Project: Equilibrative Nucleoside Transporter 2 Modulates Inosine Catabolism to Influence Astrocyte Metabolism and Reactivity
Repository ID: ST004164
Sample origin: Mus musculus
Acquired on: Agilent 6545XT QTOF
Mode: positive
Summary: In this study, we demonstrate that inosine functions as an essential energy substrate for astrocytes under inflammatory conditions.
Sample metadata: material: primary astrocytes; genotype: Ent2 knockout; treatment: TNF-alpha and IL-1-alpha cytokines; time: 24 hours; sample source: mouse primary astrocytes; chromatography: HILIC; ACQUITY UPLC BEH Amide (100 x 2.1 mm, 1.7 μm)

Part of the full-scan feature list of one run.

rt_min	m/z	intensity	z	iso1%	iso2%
9.62	202.179	4.4e2	-	-	-
9.63	124.077	2.8e2	-	-	-
9.63	263.144	2.7e2	-	-	-
9.68	413.264	3.4e2	-	-	-
9.68	223.045	2.7e2	-	-	-
9.73	128.070	4.0e2	-	-	-
9.74	182.081	3.5e2	-	-	-
9.74	137.097	3.3e2	-	-	-
9.78	79.054	3.3e2	-	-	-
9.78	130.141	3.1e2	-	-	-
9.78	127.074	3.1e2	-	-	-
9.79	138.951	3.3e2	-	-	-
9.79	123.116	2.6e2	-	-	-
9.81	147.168	2.9e2	-	-	-
9.82	165.054	3.7e2	-	-	-
9.83	399.346	4.5e2	-	-	-
9.83	84.045	3.4e2	-	-	-
9.85	359.123	6.2e2	-	-	-
9.85	122.096	2.3e2	-	-	-
9.88	137.097	3.0e2	-	-	-
9.90	250.987	2.5e2	-	-	-
9.92	153.091	4.7e2	-	-	-
9.92	130.141	2.6e2	-	-	-
9.93	139.075	3.7e2	-	-	-
9.93	125.071	3.6e2	-	-	-
9.93	176.091	3.4e2	-	-	-
9.93	183.101	3.3e2	-	-	-
9.94	413.264	2.9e2	-	-	-
9.95	101.060	5.2e2	-	-	-
9.95	55.054	4.0e2	-	-	-
9.96	123.117	2.4e2	-	-	-
9.97	70.066	2.9e2	-	-	-
9.98	84.045	3.5e2	-	-	-
9.99	139.075	2.9e2	-	-	-
9.99	447.343	2.6e2	-	-	-
10.01	176.091	2.7e2	-	-	-
10.02	78.984	1.0e3	-	-	-
10.06	250.986	3.2e2	-	-	-
10.07	109.064	4.1e2	-	-	-
10.07	123.055	3.6e2	-	-	-
10.08	112.076	2.7e2	-	-	-
10.08	413.264	2.5e2	-	-	-
10.10	194.117	9.4e2	-	-	-
10.10	124.076	3.1e2	-	-	-
10.10	111.044	2.5e2	-	-	-
10.12	154.085	2.6e2	-	-	-
10.13	73.085	3.3e2	-	-	-
10.14	235.060	5.2e2	-	-	-
10.14	128.070	3.2e2	-	-	-
10.14	107.086	2.9e2	-	-	-
10.15	109.064	4.1e2	-	-	-
10.16	130.159	3.1e2	-	-	-
10.16	375.097	3.0e2	-	-	-
10.17	413.264	3.0e2	-	-	-
10.18	115.076	4.5e2	-	-	-
10.19	127.074	3.5e2	-	-	-
10.21	243.217	5.3e2	-	-	-
10.21	136.062	3.4e2	-	-	-
10.21	147.168	2.9e2	-	-	-
10.22	70.065	4.2e2	-	-	-
10.22	125.071	3.4e2	-	-	-
10.25	205.034	4.9e2	-	-	-
10.25	223.044	3.0e2	-	-	-
10.26	183.101	2.9e2	-	-	-
10.27	320.873	2.7e2	-	-	-
10.27	139.075	3.0e2	-	-	-
10.27	107.086	3.0e2	-	-	-
10.29	84.045	3.6e2	-	-	-
10.29	152.070	2.9e2	-	-	-
10.31	180.998	5.5e2	-	-	-
10.31	195.138	2.9e2	-	-	-
10.32	155.069	3.1e2	-	-	-
10.33	138.951	4.0e2	-	-	-
10.37	136.062	3.4e2	-	-	-
10.38	413.264	2.8e2	-	-	-
10.39	123.054	3.4e2	-	-	-
10.42	109.064	4.1e2	-	-	-
10.42	165.054	3.6e2	-	-	-
10.44	111.080	5.2e2	-	-	-
10.44	156.961	4.5e2	-	-	-
10.45	93.070	6.4e2	-	-	-
10.45	116.071	3.1e2	-	-	-
10.45	130.141	2.9e2	-	-	-
10.47	81.913	5.8e2	-	-	-
10.47	130.159	3.5e2	-	-	-
10.48	320.872	2.5e2	-	-	-
10.51	127.074	3.9e2	-	-	-
10.52	122.096	3.3e2	-	-	-
10.52	375.098	2.7e2	-	-	-
10.53	153.091	3.0e2	-	-	-
10.55	55.054	3.8e2	-	-	-
10.55	153.138	2.8e2	-	-	-
10.56	84.045	4.1e2	-	-	-
10.56	129.102	2.6e2	-	-	-
10.57	124.076	3.6e2	-	-	-
10.58	116.070	2.9e2	-	-	-
10.60	413.264	3.0e2	-	-	-
10.60	155.069	2.8e2	-	-	-
10.60	107.086	2.7e2	-	-	-
10.65	111.080	5.0e2	-	-	-
10.65	250.986	3.8e2	-	-	-
10.65	70.065	3.4e2	-	-	-
10.67	399.346	4.1e2	-	-	-
10.67	125.071	2.4e2	-	-	-
10.72	128.070	4.1e2	-	-	-
10.72	109.101	5.0e2	-	-	-
10.73	130.159	3.6e2	-	-	-
10.73	107.086	3.2e2	-	-	-
10.73	139.075	3.1e2	-	-	-
10.74	413.264	3.1e2	-	-	-
10.76	153.091	3.3e2	-	-	-
10.77	109.064	4.1e2	-	-	-
10.77	165.054	3.1e2	-	-	-
10.77	183.101	2.6e2	-	-	-
10.79	79.054	3.5e2	-	-	-
10.82	107.086	2.5e2	-	-	-
10.84	137.096	3.8e2	-	-	-
10.84	125.071	2.9e2	-	-	-
10.86	70.065	3.3e2	-	-	-
10.87	212.094	5.6e2	-	-	-
10.89	73.084	2.9e2	-	-	-
10.90	153.138	2.5e2	-	-	-
10.92	84.045	3.6e2	-	-	-
10.92	147.169	3.2e2	-	-	-
10.92	130.141	3.1e2	-	-	-
10.93	111.080	5.4e2	-	-	-
10.93	127.074	3.8e2	-	-	-
10.96	165.054	2.8e2	-	-	-
10.97	139.075	3.7e2	-	-	-
10.97	122.096	2.7e2	-	-	-
10.98	130.159	3.5e2	-	-	-
10.98	109.064	3.1e2	-	-	-
11.00	55.054	3.2e2	-	-	-
11.00	155.069	3.0e2	-	-	-
11.02	84.045	3.3e2	-	-	-
11.04	184.073	3.2e2	-	-	-
11.05	79.054	3.0e2	-	-	-
11.06	136.062	4.2e2	-	-	-
11.08	425.361	2.2e2	-	-	-
11.10	281.048	7.0e2	-	-	-
11.17	165.054	3.3e2	-	-	-
11.21	122.096	3.7e2	-	-	-
11.22	91.054	4.9e2	-	-	-
11.22	153.138	2.6e2	-	-	-
11.22	141.090	2.7e2	-	-	-
11.26	155.070	4.2e2	-	-	-
11.27	391.283	3.3e2	-	-	-
11.29	619.179	2.7e2	-	-	-
11.34	111.044	3.1e2	-	-	-
11.35	128.070	2.8e2	-	-	-
11.36	100.075	3.4e2	-	-	-
11.38	125.071	3.3e2	-	-	-
11.38	183.101	2.4e2	-	-	-
11.39	619.180	3.8e2	-	-	-
11.39	137.096	3.2e2	-	-	-
11.39	202.105	3.1e2	-	-	-
11.40	427.376	5.6e2	-	-	-
11.40	251.981	3.0e2	-	-	-
11.41	124.076	3.1e2	-	-	-
11.42	104.071	1.4e3	-	-	-
11.42	425.361	5.3e2	-	-	-
11.42	79.054	3.4e2	-	-	-
11.43	123.116	3.4e2	-	-	-
11.43	463.317	2.8e2	-	-	-
11.43	129.102	2.3e2	-	-	-
11.45	399.346	6.8e2	-	-	-
11.45	128.070	3.1e2	-	-	-
11.45	237.194	2.5e2	-	-	-
11.46	153.138	2.5e2	-	-	-
11.49	449.358	4.5e2	-	-	-
11.49	127.074	3.8e2	-	-	-
11.50	119.086	3.6e2	-	-	-
11.51	447.343	5.7e2	-	-	-
11.51	124.076	3.6e2	-	-	-
11.52	155.069	4.1e2	-	-	-
11.53	84.045	4.1e2	-	-	-
11.53	153.091	3.7e2	-	-	-
11.55	203.222	2.7e2	-	-	-
11.56	149.023	8.2e2	-	-	-
11.57	55.054	3.4e2	-	-	-
11.57	198.197	3.1e2	-	-	-
11.61	137.097	3.4e2	-	-	-
11.61	125.096	2.9e2	-	-	-
11.61	437.097	1.2e3	-	-	-
11.61	108.044	3.7e2	-	-	-
11.61	195.138	3.1e2	-	-	-
11.62	129.101	2.5e2	-	-	-
11.63	112.076	2.7e2	-	-	-
11.64	421.328	6.5e2	-	-	-
11.65	436.112	4.4e2	-	-	-
11.67	111.044	4.0e2	-	-	-
11.67	119.087	2.9e2	-	-	-
11.68	157.169	3.4e2	-	-	-
11.70	153.138	2.8e2	-	-	-
11.71	304.898	6.3e2	-	-	-
11.71	79.054	3.5e2	-	-	-
11.72	237.194	3.1e2	-	-	-
11.72	142.122	2.8e2	-	-	-
11.72	195.138	2.8e2	-	-	-
11.74	680.478	4.1e2	-	-	-
